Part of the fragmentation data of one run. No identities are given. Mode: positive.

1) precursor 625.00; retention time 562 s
strong (>30%): 160.076 257.108 296.237 324.326 326.379 357.261 458.148
medium (5-30%): 117.059 243.093 256.100 258.113 264.232 276.232 279.094 280.206 281.105 282.222 314.285 351.132 357.147 358.265 369.384 427.129 428.135 445.314 459.153 489.167 490.171

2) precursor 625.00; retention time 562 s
strong (>30%): 160.076 243.092 257.107 296.238 324.327 357.261 458.147 459.153 489.167
medium (5-30%): 162.055 256.100 258.113 261.103 264.233 276.233 280.207 281.105 282.222 326.378 351.132 357.147 358.265 365.137 369.384 427.129 428.135 474.123 490.171

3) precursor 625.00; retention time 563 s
strong (>30%): 160.076 243.092 257.107 296.238 324.326 357.262 458.148 459.153 489.167
medium (5-30%): 162.055 256.100 258.113 261.103 264.232 276.233 280.206 281.105 282.222 357.147 358.265 365.137 369.385 426.123 427.129 428.136 474.122 490.170 520.185

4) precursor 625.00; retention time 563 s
strong (>30%): 160.076 243.093 257.107 296.238 324.326 357.261 365.136 458.147 459.153 489.166
medium (5-30%): 250.159 256.100 258.112 264.233 276.233 280.205 281.105 282.222 302.194 314.284 351.130 357.147 369.384 375.215 427.129 428.134 474.122 490.171

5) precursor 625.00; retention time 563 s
strong (>30%): 160.076 257.107 282.222 296.238 324.326 357.147 357.261 365.136 375.215 458.147
medium (5-30%): 130.065 243.093 250.159 256.100 258.113 264.233 268.207 270.222 276.233 279.094 280.206 314.284 351.131 358.265 427.129 459.152 489.166 611.305

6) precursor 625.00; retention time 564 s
strong (>30%): 160.076 357.261 365.136 375.214
medium (5-30%): 130.065 201.047 221.120 243.093 250.159 256.100 257.107 264.233 268.205 270.222 276.233 279.094 280.206 282.221 296.237 312.268 314.284 324.326 351.131 357.147 358.265 401.287 458.148 611.305

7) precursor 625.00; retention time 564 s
strong (>30%): 160.076 357.261 365.136 401.287
medium (5-30%): 130.065 201.047 221.120 243.093 250.159 256.100 257.106 264.232 268.207 270.221 276.232 279.094 280.206 282.221 296.237 312.268 314.283 324.326 357.147 358.264 375.214 402.290 545.362 611.304

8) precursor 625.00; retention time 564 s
strong (>30%): 160.076 357.261 401.287
medium (5-30%): 130.065 201.048 221.120 243.093 250.160 256.099 257.107 264.233 268.206 270.221 276.233 279.095 280.206 282.221 296.238 312.268 314.285 357.147 358.265 365.136 375.215 402.291 533.354 545.364 611.305

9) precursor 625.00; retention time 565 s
strong (>30%): 160.076 357.261 401.287
medium (5-30%): 130.065 201.048 250.159 256.100 257.107 264.233 268.206 270.221 276.232 279.094 280.205 282.222 296.237 312.268 314.284 357.147 358.264 365.136 402.291 533.355 545.365 611.303
weak (<5%): 243.093 375.216 451.230

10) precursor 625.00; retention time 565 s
strong (>30%): 401.288
medium (5-30%): 160.076 256.100 257.107 264.233 268.206 270.221 276.233 279.094 282.222 314.286 357.262 365.136 402.291 545.366
weak (<5%): 130.066 201.047 250.159 280.205 296.238 300.269 312.269 357.148 358.265 451.231 533.358 563.336 611.306

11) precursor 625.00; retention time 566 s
strong (>30%): 401.288
medium (5-30%): 160.076 256.100 257.107 264.233 268.207 270.221 276.233 282.222 296.239 314.284 357.261 402.291 545.365
weak (<5%): 130.065 135.081 201.047 243.094 250.160 269.206 279.095 280.206 300.270 312.269 365.137 451.231 533.359 611.304

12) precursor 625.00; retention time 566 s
strong (>30%): 160.076 401.289
medium (5-30%): 84.960 135.081 201.048 257.107 264.233 268.208 270.223 276.234 279.095 282.223 296.240 314.286 357.263 365.137 402.291 545.366
weak (<5%): 81.070 89.060 95.086 130.065 248.145 256.101 280.206 312.270 533.367 611.307

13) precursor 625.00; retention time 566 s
strong (>30%): 160.076 401.287
medium (5-30%): 130.065 135.081 201.048 248.143 256.100 257.107 264.232 268.206 270.222 276.233 279.094 280.206 282.222 296.238 312.269 314.284 357.261 365.136 402.291 419.240 445.313 533.363 545.365 611.303
weak (<5%): 243.093 294.222

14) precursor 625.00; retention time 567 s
strong (>30%): 160.076 401.288
medium (5-30%): 130.066 135.081 201.048 243.094 248.144 256.100 257.108 264.233 268.206 270.222 276.233 279.094 280.206 282.222 296.238 314.284 365.136 402.291 419.241 420.244 445.313 446.317 545.366
weak (<5%): 266.190 294.222 312.269

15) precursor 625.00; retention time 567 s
strong (>30%): 160.076 401.288 419.241 445.314
medium (5-30%): 130.065 135.081 201.047 243.094 248.144 256.100 257.107 264.232 268.206 276.233 279.094 280.206 282.222 296.238 314.286 365.137 402.291 420.244 446.316 545.365
weak (<5%): 270.221 312.269 366.141 577.392

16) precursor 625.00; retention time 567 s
strong (>30%): 160.076 401.287 419.240 445.313
medium (5-30%): 130.065 135.081 201.047 243.093 248.144 256.101 257.108 264.233 268.206 276.233 279.094 280.206 282.222 296.237 314.284 365.136 366.139 402.291 420.243 446.317 545.365
weak (<5%): 133.087 270.221 294.222

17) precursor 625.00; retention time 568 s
strong (>30%): 401.288 419.241 445.314
medium (5-30%): 160.076 256.100 257.107 264.232 268.206 276.232 280.207 282.222 314.285 365.137 402.290 420.244 446.317 545.365
weak (<5%): 130.065 133.087 135.080 201.047 243.094 244.110 270.221 279.094 294.221 296.238 366.140

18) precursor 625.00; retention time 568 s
strong (>30%): 401.288 419.241 445.313
medium (5-30%): 160.076 256.100 257.107 264.232 268.206 276.232 279.094 280.206 282.222 365.136 402.290 420.244 446.316 545.364
weak (<5%): 130.065 133.087 201.047 243.093 244.110 270.222 294.222 296.237 312.269 314.284 447.319

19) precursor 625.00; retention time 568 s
strong (>30%): 445.314
medium (5-30%): 130.065 160.076 201.047 256.100 257.106 264.233 268.206 270.222 276.232 279.093 280.206 282.222 314.284 365.137 401.287 419.241 420.244 446.317 489.340 545.363
weak (<5%): 133.087 243.094 294.221 296.237 312.269 390.188 402.289

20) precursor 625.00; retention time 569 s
strong (>30%): 160.076 445.314
medium (5-30%): 130.065 133.087 201.047 256.101 257.107 264.233 268.206 270.221 276.232 279.093 280.206 282.222 296.238 314.284 365.137 390.189 401.287 419.240 446.316 463.268 489.339 545.363
weak (<5%): 243.093 312.268 320.221 490.343

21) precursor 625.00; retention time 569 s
strong (>30%): 160.076 445.314 489.340
medium (5-30%): 130.066 133.086 201.047 256.101 257.108 264.233 268.206 270.221 276.233 279.094 280.206 282.222 283.224 296.237 314.285 357.148 390.190 401.287 419.241 446.317 463.268 490.343 545.364
weak (<5%): 243.093 312.268

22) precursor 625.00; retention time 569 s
strong (>30%): 160.076 445.314 463.267 489.340
medium (5-30%): 130.065 133.087 201.047 243.093 256.101 257.107 264.233 268.206 270.222 276.233 279.093 280.207 282.222 283.224 296.238 314.285 330.099 357.147 390.189 446.316 458.148 464.271 490.343 545.364

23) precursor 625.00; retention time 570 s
strong (>30%): 160.076 445.314 463.267 489.340
medium (5-30%): 130.066 133.087 201.048 243.092 256.100 257.107 261.103 264.233 270.222 276.232 279.093 280.207 282.222 283.225 314.285 330.098 351.131 357.147 361.235 390.189 446.317 458.148 464.270 490.343

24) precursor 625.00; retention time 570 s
strong (>30%): 160.076 445.314 463.267 489.340
medium (5-30%): 133.088 231.092 232.099 243.092 256.100 257.107 261.103 264.233 270.222 276.233 279.094 282.222 283.225 314.284 317.209 330.098 351.132 357.147 361.235 390.189 446.316 458.148 464.270 490.343

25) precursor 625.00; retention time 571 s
strong (>30%): 160.076 361.235 463.267 489.340
medium (5-30%): 231.092 232.099 243.092 256.100 257.107 261.103 264.233 276.233 279.093 282.222 299.080 314.285 317.208 330.098 357.147 362.239 390.188 445.314 458.148 459.152 464.270 489.167 490.343 533.366

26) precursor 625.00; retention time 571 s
strong (>30%): 160.076 361.235 463.267 489.340 533.366
medium (5-30%): 133.088 231.093 232.099 256.101 257.107 261.103 264.233 276.232 277.219 282.222 299.080 317.208 330.098 351.135 357.147 362.239 390.189 445.314 458.148 464.271 489.166 490.343 534.368

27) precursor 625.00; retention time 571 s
strong (>30%): 160.076 361.236 463.267 489.340 533.366
medium (5-30%): 133.087 256.100 257.107 261.103 264.233 270.222 276.232 277.219 279.093 282.223 299.080 317.209 330.098 333.175 357.148 362.239 390.190 445.313 458.148 461.143 464.270 490.342 534.369

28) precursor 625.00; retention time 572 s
strong (>30%): 160.076 361.235 489.340 533.366
medium (5-30%): 133.088 256.100 257.107 264.233 270.222 276.233 277.218 279.094 282.222 314.284 317.209 330.098 333.175 357.147 362.239 390.188 458.148 461.144 463.267 464.270 490.343 507.294 534.369 549.341

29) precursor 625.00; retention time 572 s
strong (>30%): 361.235 489.340 533.366
medium (5-30%): 133.087 160.076 201.048 256.101 257.107 264.233 270.222 276.233 279.094 280.207 282.222 314.284 317.208 357.147 362.239 390.189 461.144 462.147 463.267 490.341 507.294 508.297 534.369 549.340 577.392

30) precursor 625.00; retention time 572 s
strong (>30%): 361.235 489.339 507.293 533.366
medium (5-30%): 133.088 160.076 201.047 256.101 257.106 264.232 270.222 276.233 279.094 280.206 282.222 314.284 317.209 357.148 362.239 434.215 461.143 462.146 490.342 508.297 534.369 549.341 577.393 578.395

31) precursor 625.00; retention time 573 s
strong (>30%): 160.076 507.293 533.366 577.392
medium (5-30%): 130.066 133.087 244.111 250.160 256.101 257.107 264.233 268.207 270.223 276.233 279.094 280.207 282.222 314.284 357.148 361.235 405.261 434.215 461.144 489.339 508.296 534.369 549.339 578.396

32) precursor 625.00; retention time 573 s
strong (>30%): 160.076 507.293 533.367 577.392
medium (5-30%): 133.087 201.047 244.112 250.160 256.101 257.107 264.232 270.222 276.233 279.094 280.207 282.222 314.285 335.127 361.235 405.262 406.265 434.215 461.143 489.340 508.297 534.369 578.396 593.366

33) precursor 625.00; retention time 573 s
strong (>30%): 405.261 507.293 533.366 577.392
medium (5-30%): 133.087 160.076 207.104 244.111 250.159 256.101 257.107 264.232 276.233 280.206 282.222 314.285 335.126 406.265 434.215 435.219 489.339 508.296 534.368 578.395 579.397 593.366 621.417
weak (<5%): 268.206

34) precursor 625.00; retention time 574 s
strong (>30%): 405.261 507.293 533.366 577.392
medium (5-30%): 133.087 160.076 244.112 250.159 257.108 264.233 276.232 280.206 282.221 311.294 335.126 406.265 434.215 508.296 534.368 551.319 578.395 593.366 621.419 622.422
weak (<5%): 201.048 256.101 314.284 435.219

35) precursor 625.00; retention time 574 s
strong (>30%): 405.261 577.392
medium (5-30%): 160.076 282.222 311.295 406.265 434.215 507.293 533.365 551.320 578.395 621.418 622.421
weak (<5%): 133.087 244.111 250.159 257.107 264.233 276.233 280.206 312.296 390.188 405.465 407.267 430.389 534.367

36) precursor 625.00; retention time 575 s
strong (>30%): 311.295 405.262 621.419
medium (5-30%): 160.076 282.222 312.297 406.265 430.390 434.215 551.319 577.393 578.395 622.422
weak (<5%): 133.087 250.159 264.233 280.206 390.188 405.465 407.268 507.293 533.366 552.324

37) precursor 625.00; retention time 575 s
strong (>30%): 311.295 405.261 621.418
medium (5-30%): 160.076 282.222 312.297 406.264 430.389 434.215 551.319 552.323 577.392 578.395 622.422
weak (<5%): 133.086 257.108 390.189 405.465 407.267 431.393

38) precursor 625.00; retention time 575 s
strong (>30%): 311.295 405.261 621.418
medium (5-30%): 160.076 282.222 312.297 406.265 430.389 434.215 551.319 552.322 577.392 578.393 622.422
weak (<5%): 133.087 246.127 250.160 256.100 257.107 264.233 276.233 280.207 283.224 390.189 405.465 431.393

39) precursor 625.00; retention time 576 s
strong (>30%): 311.295 405.261 551.319 621.418
medium (5-30%): 133.087 160.076 246.128 256.100 257.107 264.233 276.232 282.222 283.225 312.297 390.189 406.265 421.234 427.209 430.389 431.392 434.215 449.287 478.241 552.323 577.392 578.394 595.346 622.421

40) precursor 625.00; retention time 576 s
strong (>30%): 160.076 282.222 311.295 405.261 421.233 427.209 434.215 449.287 551.319 621.418
medium (5-30%): 133.086 201.047 246.127 256.100 257.107 264.233 276.232 284.237 312.296 390.189 406.264 430.389 450.291 478.241 552.322 577.393 595.345 622.422

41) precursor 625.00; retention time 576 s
strong (>30%): 421.233 449.287
medium (5-30%): 133.087 160.076 246.127 256.100 257.107 264.232 276.233 282.222 311.294 321.144 405.261 422.236 427.209 434.215 450.291 478.241 551.318 595.345 596.348 621.418 622.421
weak (<5%): 279.095 284.237 416.140 428.213 430.390

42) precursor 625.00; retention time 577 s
strong (>30%): 449.288
medium (5-30%): 160.076 282.222 321.144 421.233 427.209 450.292 478.242 595.346 621.419
weak (<5%): 133.087 246.128 256.100 257.107 311.295 422.237 434.215 449.502 451.294 596.349 622.422

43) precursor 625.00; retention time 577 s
strong (>30%): 449.288
medium (5-30%): 160.076 282.222 421.233 427.209 450.291 478.241 595.345
weak (<5%): 133.086 315.181 321.144 422.236 449.502 451.294 596.349 621.418

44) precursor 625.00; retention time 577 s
strong (>30%): 449.288
medium (5-30%): 160.076 421.233 427.210 450.291 478.241 595.345
weak (<5%): 133.087 282.222 321.144

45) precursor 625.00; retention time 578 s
strong (>30%): 449.288
medium (5-30%): 160.076 282.222 421.233 427.210 450.291 478.242 493.314 595.346
weak (<5%): 133.087 315.181 360.363 434.216 449.502 451.293

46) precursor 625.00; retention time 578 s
strong (>30%): 449.288 493.314
medium (5-30%): 91.055 133.087 160.076 268.300 282.222 360.363 361.367 421.233 427.210 434.215 450.291 478.241 494.317
weak (<5%): 254.191 257.108 264.232 276.232 284.237 315.181 449.502 451.294 479.244 522.268 595.346

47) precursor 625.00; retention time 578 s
strong (>30%): 360.363 449.287 493.314
medium (5-30%): 91.054 133.087 160.076 268.300 282.222 361.366 427.210 434.215 450.291 478.241 494.317 522.267
weak (<5%): 254.190 256.101 257.108 264.233 276.233 280.206 284.236 301.141 314.284 421.233 479.244 495.320 509.288

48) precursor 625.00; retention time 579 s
strong (>30%): 360.363 493.314
medium (5-30%): 91.055 160.076 268.300 361.366 427.210 434.215 449.288 478.241 494.318 522.268
weak (<5%): 133.087 282.222 493.539 495.320 509.288

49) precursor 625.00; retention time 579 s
strong (>30%): 493.314
medium (5-30%): 91.054 160.076 268.300 360.363 361.367 427.210 434.216 478.242 494.317 522.268 537.340
weak (<5%): 133.086 359.207 449.288 495.320 509.288

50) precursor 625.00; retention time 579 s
strong (>30%): 493.314
medium (5-30%): 160.076 360.363 427.210 478.242 494.319 522.268 537.340
weak (<5%): 91.055 133.087 268.301 361.366 434.215 495.323 509.287 538.343

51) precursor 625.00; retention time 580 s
strong (>30%): 493.314 537.340
medium (5-30%): 160.076 360.363 427.210 434.215 478.241 494.317 522.267 538.344
weak (<5%): 133.087 257.108 268.300 277.218 359.207 432.269 493.538 495.321 509.287 523.271

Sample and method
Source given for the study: cover crops
Material: root exudate
Method: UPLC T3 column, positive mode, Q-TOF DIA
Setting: hydroponic
Study: CoverCrop RootExudates LCMS/MS DIA
Keywords: cover crops, root exudates
Accession: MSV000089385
